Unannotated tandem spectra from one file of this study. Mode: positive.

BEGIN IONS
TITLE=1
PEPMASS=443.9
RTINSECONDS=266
425.3 100
426.2 82
386.3 36
399.4 31
359.0 29
362.1 24
353.6 21
433.3 18
281.1 17
315.3 15
END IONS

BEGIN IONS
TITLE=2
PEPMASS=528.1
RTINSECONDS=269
347.1 100
365.1 73
467.2 60
509.1 60
510.1 17
348.1 12
468.2 12
508.3 10
366.1 9
515.2 9
END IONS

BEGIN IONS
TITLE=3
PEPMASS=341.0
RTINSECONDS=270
308.2 100
325.1 68
297.1 25
160.9 22
323.2 22
269.1 19
310.2 16
322.1 16
241.0 8
309.2 7
END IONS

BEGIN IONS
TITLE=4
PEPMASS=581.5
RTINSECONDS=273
563.3 100
562.2 48
453.2 35
425.2 18
452.2 17
451.2 10
426.3 9
324.2 7
END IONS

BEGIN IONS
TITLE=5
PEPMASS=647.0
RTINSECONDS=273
631.5 100
495.3 76
614.6 59
629.3 58
628.3 47
483.4 36
632.5 36
494.3 32
630.5 29
484.4 24
END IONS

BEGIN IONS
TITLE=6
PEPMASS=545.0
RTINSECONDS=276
526.2 100
527.4 42
269.2 41
268.2 37
241.1 35
240.2 26
515.3 25
382.3 19
516.3 19
306.2 18
END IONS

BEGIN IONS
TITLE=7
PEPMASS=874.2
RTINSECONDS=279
855.2 100
856.4 62
711.2 22
591.2 13
797.0 11
801.1 11
813.3 10
829.5 10
843.2 9
621.0 8
END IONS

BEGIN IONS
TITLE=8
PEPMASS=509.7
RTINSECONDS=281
491.3 100
280.1 29
252.0 23
347.1 22
492.3 18
422.3 4
END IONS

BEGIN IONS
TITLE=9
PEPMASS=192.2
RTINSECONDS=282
174.0 100
164.0 27
175.0 25
146.0 24
182.8 20
148.0 15
150.0 6
132.0 6
163.0 5
END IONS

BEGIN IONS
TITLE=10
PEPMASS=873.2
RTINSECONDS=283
854.2 100
855.0 31
855.5 21
843.5 12
807.8 12
842.4 11
753.4 10
815.5 10
608.2 10
713.6 8
END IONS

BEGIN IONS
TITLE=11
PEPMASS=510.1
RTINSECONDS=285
491.3 100
492.3 29
280.1 27
252.0 23
347.1 19
422.2 4
END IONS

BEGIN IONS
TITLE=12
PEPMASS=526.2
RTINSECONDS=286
507.2 100
508.2 31
515.2 24
517.3 23
397.2 10
240.0 9
477.2 9
463.0 9
516.3 9
363.1 5
END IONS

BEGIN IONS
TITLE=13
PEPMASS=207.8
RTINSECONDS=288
179.0 100
180.1 78
189.1 70
190.1 65
162.1 30
147.1 25
199.1 22
135.9 17
177.0 14
170.0 11
END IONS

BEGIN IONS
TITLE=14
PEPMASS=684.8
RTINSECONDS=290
666.3 100
674.9 29
667.4 25
653.8 23
594.1 21
522.0 15
624.4 13
665.4 13
640.4 12
654.3 8
END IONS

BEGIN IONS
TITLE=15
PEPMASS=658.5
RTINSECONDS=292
640.3 100
639.2 54
628.3 34
645.8 28
496.1 19
613.4 12
642.9 11
398.2 9
627.3 8
614.2 8
END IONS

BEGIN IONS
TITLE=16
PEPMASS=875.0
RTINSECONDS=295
856.4 100
857.4 34
799.9 22
830.2 20
855.5 16
727.2 14
721.3 12
826.0 12
745.5 11
759.4 8
END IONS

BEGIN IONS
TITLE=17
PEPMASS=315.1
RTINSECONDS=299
278.4 100
297.2 74
277.8 68
269.1 30
269.7 22
298.1 18
258.2 17
257.1 16
296.1 14
305.6 14
END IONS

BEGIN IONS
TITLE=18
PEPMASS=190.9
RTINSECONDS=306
162.9 100
173.0 40
174.0 23
175.9 20
142.6 17
182.0 17
122.7 15
164.0 12
129.9 11
135.1 10
END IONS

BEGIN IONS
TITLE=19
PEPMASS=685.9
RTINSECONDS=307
667.3 100
668.3 62
655.2 49
523.2 18
642.4 18
641.4 15
553.0 14
595.1 13
565.2 10
625.2 8
END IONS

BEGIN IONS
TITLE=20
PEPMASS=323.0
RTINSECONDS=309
285.9 100
307.2 52
265.0 38
277.2 29
266.1 26
290.3 25
305.1 24
160.1 17
304.0 16
255.2 14
END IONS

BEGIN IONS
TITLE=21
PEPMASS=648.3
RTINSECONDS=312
629.3 100
630.3 95
631.5 31
604.2 22
617.1 21
519.2 17
484.4 16
632.5 13
485.4 11
396.2 8
END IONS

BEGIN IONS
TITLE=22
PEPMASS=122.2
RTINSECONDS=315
110.3 100
118.0 17
113.4 17
122.4 10
72.0 6
END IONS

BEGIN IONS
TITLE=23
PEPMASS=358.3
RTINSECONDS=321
340.1 100
285.9 50
342.3 41
348.7 33
277.2 33
343.2 32
188.9 24
197.9 21
341.2 19
322.3 18
END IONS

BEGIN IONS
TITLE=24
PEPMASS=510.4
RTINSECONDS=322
491.3 100
492.3 32
280.1 26
252.0 23
347.1 19
422.2 5
END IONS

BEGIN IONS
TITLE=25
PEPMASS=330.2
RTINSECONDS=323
312.2 100
315.1 57
313.2 24
200.9 19
287.2 18
217.1 16
286.1 15
321.3 14
322.7 14
302.1 13
END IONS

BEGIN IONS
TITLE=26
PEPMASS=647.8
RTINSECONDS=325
495.4 100
631.5 74
629.5 44
630.4 42
632.6 30
628.9 29
483.4 25
614.5 24
587.3 22
604.1 20
END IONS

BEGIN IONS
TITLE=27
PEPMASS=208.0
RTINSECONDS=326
180.1 100
190.1 93
198.5 26
166.0 14
186.1 11
196.9 10
140.0 10
162.0 8
163.0 5
197.9 5
END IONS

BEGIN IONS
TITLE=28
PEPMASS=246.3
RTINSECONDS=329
228.0 100
229.1 69
163.0 54
218.0 35
202.1 31
236.6 24
173.9 18
129.1 18
231.1 18
219.1 18
END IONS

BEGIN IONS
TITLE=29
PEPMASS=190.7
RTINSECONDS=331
163.0 100
173.0 48
171.9 31
162.1 28
146.0 22
167.1 17
120.0 16
182.0 15
161.0 15
182.7 12
END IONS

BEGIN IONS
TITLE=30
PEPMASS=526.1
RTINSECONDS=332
507.2 100
508.2 24
515.2 14
517.3 11
477.1 8
363.1 8
268.2 7
516.1 7
397.2 6
240.2 6
END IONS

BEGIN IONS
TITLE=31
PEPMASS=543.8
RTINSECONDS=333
525.2 100
381.2 63
268.2 55
240.1 45
347.1 29
515.2 16
453.1 14
304.2 13
258.1 12
534.4 11
END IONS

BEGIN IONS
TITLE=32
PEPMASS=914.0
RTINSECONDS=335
894.4 100
750.2 82
831.6 81
588.3 64
823.0 38
895.6 35
669.4 34
895.1 31
660.3 24
896.2 24
END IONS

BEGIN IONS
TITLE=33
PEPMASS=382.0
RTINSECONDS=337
218.9 100
363.1 90
372.2 44
364.1 28
351.2 21
373.0 17
319.1 15
291.0 15
305.1 13
366.3 9
END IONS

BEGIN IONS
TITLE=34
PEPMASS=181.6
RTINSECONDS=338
164.9 100
95.9 23
164.0 19
135.9 16
154.0 14
138.0 12
172.4 8
171.9 8
109.9 7
108.8 6
END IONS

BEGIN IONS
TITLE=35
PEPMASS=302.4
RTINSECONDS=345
284.1 100
274.2 61
275.2 51
280.0 19
261.2 18
293.7 15
258.0 14
226.7 13
183.0 11
285.7 8
END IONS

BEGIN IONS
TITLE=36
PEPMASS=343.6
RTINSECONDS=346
325.1 100
326.1 62
333.9 29
328.0 19
271.0 14
283.1 14
286.0 13
297.1 11
254.0 11
298.4 10
END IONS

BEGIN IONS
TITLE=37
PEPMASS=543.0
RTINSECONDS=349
524.3 100
240.1 46
525.2 27
381.1 27
347.1 24
532.8 21
267.3 18
266.2 18
461.2 18
285.2 15
END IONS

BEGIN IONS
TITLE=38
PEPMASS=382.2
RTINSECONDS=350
219.0 100
363.1 82
364.2 64
372.2 54
299.8 36
291.1 33
351.2 33
372.9 21
136.9 20
338.0 16
END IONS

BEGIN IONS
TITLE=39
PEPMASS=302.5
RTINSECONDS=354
284.2 100
285.1 60
293.2 53
259.2 50
274.1 42
260.1 33
191.4 18
252.7 13
238.0 11
162.8 10
END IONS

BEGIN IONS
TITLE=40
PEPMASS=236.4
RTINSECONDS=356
221.0 100
219.0 46
209.0 36
195.0 32
208.1 30
221.9 23
220.0 19
196.1 11
170.0 10
217.9 9
END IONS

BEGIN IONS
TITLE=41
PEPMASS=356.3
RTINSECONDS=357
338.2 100
310.3 52
205.0 37
341.2 20
272.1 19
283.8 18
265.8 15
342.1 13
318.7 12
343.1 12
END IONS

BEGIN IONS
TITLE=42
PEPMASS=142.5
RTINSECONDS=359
125.0 100
100.8 24
123.9 22
130.4 20
73.9 18
114.9 14
114.0 11
96.9 11
133.0 10
END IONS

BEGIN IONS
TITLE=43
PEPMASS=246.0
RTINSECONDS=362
228.0 100
229.0 41
163.0 39
203.2 19
129.0 18
218.1 13
200.1 12
226.9 11
161.1 10
189.0 10
END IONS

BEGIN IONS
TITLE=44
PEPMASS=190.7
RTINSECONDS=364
171.9 100
162.9 38
173.0 34
154.9 31
153.9 20
144.0 19
130.0 18
147.0 13
161.9 13
160.0 10
END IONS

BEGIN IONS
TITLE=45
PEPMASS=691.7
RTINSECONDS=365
630.2 100
528.2 71
510.1 71
672.2 39
673.3 32
509.1 29
631.3 28
527.2 27
529.2 26
511.2 18
END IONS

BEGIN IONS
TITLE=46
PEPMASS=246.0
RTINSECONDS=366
228.0 100
229.1 47
163.1 42
236.6 29
129.0 22
200.2 21
203.1 18
218.1 17
156.0 16
174.1 15
END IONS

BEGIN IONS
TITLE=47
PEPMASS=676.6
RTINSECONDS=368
658.3 100
657.3 55
632.3 15
659.3 14
434.2 13
559.5 12
538.4 10
560.3 9
531.9 9
631.1 9
END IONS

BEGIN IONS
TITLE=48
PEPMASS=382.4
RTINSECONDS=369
364.2 100
220.0 48
373.0 33
365.1 32
218.8 31
320.2 19
338.2 19
336.2 17
367.1 17
352.0 14
END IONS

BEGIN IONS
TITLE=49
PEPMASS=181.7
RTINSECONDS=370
154.0 100
162.9 50
136.0 47
164.1 33
165.1 28
153.2 25
111.9 23
145.9 20
173.1 20
135.1 17
END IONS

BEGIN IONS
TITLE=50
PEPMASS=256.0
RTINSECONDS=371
238.1 100
195.1 40
239.2 37
196.1 36
240.2 35
237.1 19
197.1 19
227.9 17
227.1 14
211.0 9
END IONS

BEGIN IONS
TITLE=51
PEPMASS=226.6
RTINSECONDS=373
210.0 100
209.0 97
208.1 28
199.0 13
198.0 12
181.1 10
183.9 7
182.0 7
191.0 7
156.0 7
END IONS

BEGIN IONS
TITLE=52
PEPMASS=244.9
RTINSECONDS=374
227.1 100
226.1 33
217.0 30
185.1 21
228.0 19
214.1 15
235.9 13
203.0 12
175.0 11
155.0 9
END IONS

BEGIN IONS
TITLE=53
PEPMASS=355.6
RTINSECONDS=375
337.1 100
327.2 46
346.1 39
325.1 29
265.1 27
348.9 23
285.0 21
291.0 21
338.1 18
274.1 15
END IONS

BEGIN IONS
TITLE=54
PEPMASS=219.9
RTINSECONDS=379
202.0 100
177.1 63
192.1 58
175.9 56
210.8 37
89.9 21
183.2 19
193.1 17
152.0 15
205.3 9
END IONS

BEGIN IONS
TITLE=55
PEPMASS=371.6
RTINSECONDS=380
353.1 100
299.1 98
354.1 32
298.1 22
356.3 21
357.5 16
326.2 14
362.5 12
313.8 11
328.0 11
END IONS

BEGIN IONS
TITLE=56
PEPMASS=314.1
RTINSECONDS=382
296.2 100
277.8 84
269.1 17
305.0 13
162.0 12
256.2 12
297.1 11
299.2 8
164.0 7
257.1 7
END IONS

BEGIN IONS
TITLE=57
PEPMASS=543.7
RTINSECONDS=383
525.2 100
381.0 59
268.1 51
240.1 46
347.1 35
515.3 19
304.1 15
276.1 12
453.1 11
497.0 9
END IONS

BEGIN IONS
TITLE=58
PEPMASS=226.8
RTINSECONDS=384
209.1 100
210.1 47
198.1 13
207.9 11
198.9 8
211.0 5
182.2 4
185.1 4
183.9 4
129.0 4
END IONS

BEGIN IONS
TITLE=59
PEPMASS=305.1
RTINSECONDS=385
287.1 100
280.0 41
245.1 31
287.9 16
296.2 9
289.6 8
268.2 7
259.0 7
277.0 6
266.1 6
END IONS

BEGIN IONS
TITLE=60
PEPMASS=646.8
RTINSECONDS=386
495.4 100
631.5 88
628.3 80
630.6 78
494.5 74
629.4 69
393.3 47
614.4 45
483.4 38
496.3 26
END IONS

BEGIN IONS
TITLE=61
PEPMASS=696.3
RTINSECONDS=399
677.9 100
677.1 73
678.5 32
665.5 31
651.3 26
413.4 21
659.1 16
645.3 13
614.5 12
646.7 11
END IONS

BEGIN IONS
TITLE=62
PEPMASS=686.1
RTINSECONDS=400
667.2 100
655.4 73
668.4 61
642.2 28
641.3 22
625.1 20
676.5 15
557.1 15
656.3 14
428.2 11
END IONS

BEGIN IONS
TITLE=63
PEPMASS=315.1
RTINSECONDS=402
278.1 100
277.5 33
297.2 27
269.1 25
269.9 13
299.1 11
305.2 11
279.1 10
296.1 9
258.2 5
END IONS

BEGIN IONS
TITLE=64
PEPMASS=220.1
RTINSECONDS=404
202.0 100
177.1 23
176.0 13
210.6 11
202.9 9
211.6 5
192.1 5
149.1 5
160.0 5
END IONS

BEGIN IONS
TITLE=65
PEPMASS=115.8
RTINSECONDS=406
69.8 100
97.8 80
71.8 16
115.8 10
70.8 4
END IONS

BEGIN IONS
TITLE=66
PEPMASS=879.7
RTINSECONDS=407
860.4 100
861.4 75
835.3 16
848.5 12
818.4 12
750.2 11
751.2 10
764.5 9
834.3 8
715.3 8
END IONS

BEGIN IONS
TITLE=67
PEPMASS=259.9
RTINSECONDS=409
242.1 100
241.0 67
213.1 50
243.0 45
215.0 23
231.1 20
129.0 19
223.0 18
175.9 17
250.2 12
END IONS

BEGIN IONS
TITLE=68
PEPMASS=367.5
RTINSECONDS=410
358.1 100
337.3 64
277.0 56
349.1 47
358.8 21
286.3 19
277.7 18
322.0 18
352.2 14
205.1 11
END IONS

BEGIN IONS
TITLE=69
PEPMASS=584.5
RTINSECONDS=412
565.3 100
537.3 38
538.2 23
566.3 22
455.3 15
569.4 13
427.2 11
553.2 10
326.0 9
554.2 9
END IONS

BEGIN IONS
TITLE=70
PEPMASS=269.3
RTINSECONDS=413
251.1 100
254.0 60
137.0 51
240.9 31
136.0 23
252.0 21
196.9 17
245.9 16
179.0 14
225.0 11
END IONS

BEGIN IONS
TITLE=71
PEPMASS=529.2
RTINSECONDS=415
510.2 100
348.1 82
468.1 78
366.1 65
347.0 42
365.1 41
511.3 25
469.3 19
349.2 13
367.2 11
END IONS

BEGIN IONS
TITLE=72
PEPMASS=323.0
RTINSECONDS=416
285.9 100
277.1 34
265.1 13
285.3 9
307.1 8
305.3 8
266.2 6
304.1 6
290.3 5
278.1 5
END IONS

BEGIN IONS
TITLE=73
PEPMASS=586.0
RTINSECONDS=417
567.2 100
539.3 62
555.2 43
568.3 37
525.1 29
527.2 23
556.0 12
549.4 11
542.2 10
470.3 10
END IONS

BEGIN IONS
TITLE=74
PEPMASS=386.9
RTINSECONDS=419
369.2 100
368.1 85
377.6 34
370.2 29
330.1 23
327.3 18
346.0 14
371.1 14
325.2 13
147.0 13
END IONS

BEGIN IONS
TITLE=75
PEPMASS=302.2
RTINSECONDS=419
284.1 100
287.2 50
274.0 38
284.9 24
260.1 17
273.1 11
293.2 10
222.7 7
281.0 6
221.0 5
END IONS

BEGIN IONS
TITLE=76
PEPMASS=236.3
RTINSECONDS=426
221.0 100
219.0 47
208.9 32
195.0 31
208.0 31
218.0 20
222.1 20
166.9 20
227.0 13
220.0 13
END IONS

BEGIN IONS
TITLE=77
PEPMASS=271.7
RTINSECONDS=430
254.0 100
253.0 48
227.0 39
228.1 35
212.1 21
237.1 18
211.0 17
225.0 15
158.0 14
242.0 9
END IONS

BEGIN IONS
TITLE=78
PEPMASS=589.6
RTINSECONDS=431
435.2 100
571.3 91
306.1 42
426.6 11
507.6 10
499.0 7
570.3 5
573.5 5
END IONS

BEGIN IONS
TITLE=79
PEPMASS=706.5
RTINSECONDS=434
543.2 100
687.3 73
509.1 31
688.4 30
645.4 29
525.1 25
434.1 19
381.1 18
544.3 14
615.5 13
END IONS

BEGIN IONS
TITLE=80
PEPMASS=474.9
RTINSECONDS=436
459.3 100
457.1 24
442.4 22
456.3 19
431.2 12
402.4 11
475.3 11
458.1 8
444.1 7
388.3 6
END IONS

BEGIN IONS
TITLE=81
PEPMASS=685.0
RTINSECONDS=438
666.3 100
667.3 69
640.3 59
654.3 51
655.2 37
594.2 32
603.1 26
624.3 21
521.4 21
556.3 19
END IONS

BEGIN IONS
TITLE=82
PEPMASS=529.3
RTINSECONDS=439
510.2 100
348.0 80
468.2 77
366.1 67
347.1 48
365.1 39
511.2 24
469.2 16
367.1 12
349.0 11
END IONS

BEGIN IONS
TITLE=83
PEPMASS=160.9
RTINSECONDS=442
133.0 100
142.9 48
151.0 15
119.0 14
132.1 9
105.0 5
152.1 4
END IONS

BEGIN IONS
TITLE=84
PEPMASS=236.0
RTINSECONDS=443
221.0 100
219.0 42
195.0 30
208.0 22
165.9 21
207.1 18
208.9 13
218.0 11
220.1 11
162.1 10
END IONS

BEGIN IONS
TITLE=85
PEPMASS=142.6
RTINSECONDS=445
124.9 100
100.9 15
73.9 12
97.0 9
124.0 8
130.4 7
114.0 7
133.0 6
114.9 6
95.9 6
END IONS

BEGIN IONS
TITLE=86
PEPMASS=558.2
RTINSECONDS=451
539.2 100
540.2 45
515.3 25
541.2 25
527.3 14
543.4 13
513.3 12
442.3 11
300.1 9
511.2 8
END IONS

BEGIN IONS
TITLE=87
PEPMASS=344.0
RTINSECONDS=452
325.2 100
334.2 53
326.1 51
285.7 23
315.1 12
329.0 12
271.0 11
299.2 11
327.2 9
284.3 9
END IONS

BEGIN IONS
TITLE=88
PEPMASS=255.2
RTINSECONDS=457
238.1 100
240.1 70
227.1 53
237.1 44
239.1 21
213.1 13
209.1 13
236.0 11
228.2 8
93.0 6
END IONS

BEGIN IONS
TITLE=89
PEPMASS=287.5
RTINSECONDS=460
269.0 100
270.1 39
259.3 25
273.3 24
265.1 22
257.2 16
260.1 16
277.8 15
244.9 13
271.2 6
END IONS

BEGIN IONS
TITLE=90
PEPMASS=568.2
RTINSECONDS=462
549.4 100
550.4 22
524.2 13
310.2 13
309.3 13
523.2 10
438.3 9
537.4 9
266.1 8
281.1 7
END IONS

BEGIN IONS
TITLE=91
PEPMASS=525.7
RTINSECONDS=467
507.3 100
506.3 23
508.2 16
363.1 14
397.1 11
268.1 7
516.3 7
515.6 6
444.0 5
280.9 5
END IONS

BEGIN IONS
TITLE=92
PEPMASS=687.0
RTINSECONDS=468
669.2 100
525.1 68
668.6 61
668.1 61
515.3 54
656.3 48
524.1 32
434.2 24
571.3 23
558.1 19
END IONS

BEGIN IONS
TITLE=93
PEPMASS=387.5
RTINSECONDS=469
369.2 100
331.1 32
370.3 31
372.0 27
377.9 25
359.4 21
159.9 18
316.3 15
330.1 14
332.5 12
END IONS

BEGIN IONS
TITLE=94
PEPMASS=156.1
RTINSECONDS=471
111.8 100
73.8 43
129.8 15
96.7 8
70.7 7
109.9 5
END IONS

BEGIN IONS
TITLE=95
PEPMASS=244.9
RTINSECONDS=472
227.0 100
217.1 23
228.2 21
226.0 20
235.7 15
185.0 12
175.1 9
209.0 7
200.8 7
198.9 6
END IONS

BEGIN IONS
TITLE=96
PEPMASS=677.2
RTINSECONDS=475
659.4 100
596.1 92
506.2 62
587.2 61
515.2 60
633.2 55
434.2 44
425.2 41
658.0 41
658.6 35
END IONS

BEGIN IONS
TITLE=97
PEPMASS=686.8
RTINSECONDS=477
668.3 100
669.1 60
525.2 38
643.3 37
656.2 34
524.1 29
515.2 21
571.3 21
569.3 20
553.2 16
END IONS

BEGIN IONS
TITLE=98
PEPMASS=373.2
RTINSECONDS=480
354.1 100
357.3 73
356.2 56
355.1 52
272.2 50
300.1 38
291.4 31
147.1 22
299.3 21
363.4 18
END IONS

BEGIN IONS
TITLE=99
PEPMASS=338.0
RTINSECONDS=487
323.1 100
321.2 62
319.1 57
303.2 32
281.1 21
282.1 18
320.1 15
252.2 12
257.2 11
322.3 11
END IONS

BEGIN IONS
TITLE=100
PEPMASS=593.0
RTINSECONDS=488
575.4 100
574.3 84
563.4 41
437.2 38
308.2 20
532.1 15
436.4 15
309.1 13
583.0 12
562.3 10
END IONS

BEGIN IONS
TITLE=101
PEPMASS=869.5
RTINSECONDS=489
808.2 100
850.3 81
809.2 63
706.2 56
851.4 36
596.8 16
825.6 13
707.2 12
705.4 12
544.2 9
END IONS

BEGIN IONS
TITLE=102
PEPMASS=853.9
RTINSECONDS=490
792.3 100
690.2 61
672.3 46
834.4 44
793.2 41
691.3 27
527.3 25
528.2 23
835.4 22
510.2 18
END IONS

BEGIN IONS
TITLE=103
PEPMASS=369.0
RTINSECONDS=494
350.3 100
351.1 13
360.1 13
341.2 8
358.0 5
278.1 5
361.2 5
305.2 5
END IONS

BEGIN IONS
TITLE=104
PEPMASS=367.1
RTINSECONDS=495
358.2 100
277.1 74
349.1 69
337.2 53
348.1 37
285.8 28
351.3 27
323.2 24
357.6 20
204.1 17
END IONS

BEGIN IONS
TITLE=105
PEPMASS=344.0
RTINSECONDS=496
326.1 100
325.2 83
334.1 49
327.1 31
285.6 24
328.1 23
286.3 20
298.1 18
313.9 17
283.1 15
END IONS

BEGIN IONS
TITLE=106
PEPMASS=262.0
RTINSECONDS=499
161.0 100
243.0 57
217.1 46
244.1 31
234.1 28
148.0 23
245.1 20
99.0 18
130.0 17
246.1 17
END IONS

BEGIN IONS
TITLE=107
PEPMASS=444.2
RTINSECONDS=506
426.2 100
386.4 52
427.1 39
400.1 14
330.1 14
400.8 12
401.3 11
425.3 11
415.0 11
357.3 10
END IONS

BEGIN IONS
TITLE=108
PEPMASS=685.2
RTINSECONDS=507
666.3 100
654.3 54
667.2 43
604.0 21
641.4 11
593.8 10
523.3 10
676.0 10
556.3 10
675.4 8
END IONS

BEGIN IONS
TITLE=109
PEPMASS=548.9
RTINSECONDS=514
539.4 100
538.8 52
504.5 23
530.1 23
540.1 21
419.8 19
518.4 19
419.2 15
532.8 15
533.5 14
END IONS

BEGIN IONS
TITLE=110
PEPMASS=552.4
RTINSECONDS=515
533.3 100
534.3 59
280.0 16
295.2 12
294.1 9
477.2 9
487.5 8
END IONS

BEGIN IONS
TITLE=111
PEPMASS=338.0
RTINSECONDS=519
323.1 100
321.2 16
282.2 13
320.1 11
281.2 11
175.0 10
306.1 9
319.1 9
252.1 8
266.2 7
END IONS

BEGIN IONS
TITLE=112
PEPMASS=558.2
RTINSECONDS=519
539.3 100
540.2 49
515.4 23
548.5 18
541.3 16
513.3 13
549.3 12
442.2 11
516.4 11
429.3 9
END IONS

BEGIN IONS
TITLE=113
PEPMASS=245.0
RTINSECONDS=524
227.1 100
228.0 54
185.0 21
217.0 20
155.1 19
163.0 11
147.1 10
229.2 10
199.0 8
209.1 8
END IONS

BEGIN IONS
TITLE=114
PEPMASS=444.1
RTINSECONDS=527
426.3 100
434.1 51
386.3 31
425.3 24
399.2 22
363.4 21
434.8 21
435.3 20
358.9 19
407.5 18
END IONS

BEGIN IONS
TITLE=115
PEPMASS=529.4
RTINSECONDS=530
510.2 100
348.1 94
468.2 85
366.1 65
347.0 47
511.2 45
365.1 37
367.2 24
469.1 19
439.3 12
END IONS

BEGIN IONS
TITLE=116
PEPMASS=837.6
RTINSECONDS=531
818.5 100
819.5 56
579.5 13
685.5 12
580.5 7
686.5 5
675.5 4
817.8 4
END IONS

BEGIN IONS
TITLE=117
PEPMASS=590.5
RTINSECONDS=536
435.2 100
571.3 94
572.4 69
306.1 47
436.3 32
573.3 12
523.2 10
581.2 10
560.0 8
559.2 7
END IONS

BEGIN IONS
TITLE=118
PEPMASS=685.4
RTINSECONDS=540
666.3 100
667.4 81
654.0 42
655.4 26
675.5 19
523.1 17
553.2 16
594.2 16
603.3 15
625.3 13
END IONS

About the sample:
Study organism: Data from multiple bacteria
MS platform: LTQ FT
Preparation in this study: Direct infusion of bacterial extracts or nanoDESI-MS/MS sampling from agar cultures on LTQ FT instrument.
Method: direct infusion of extract, LTQ FT
Title: Molecular networking as a dereplication strategy -Figure 4
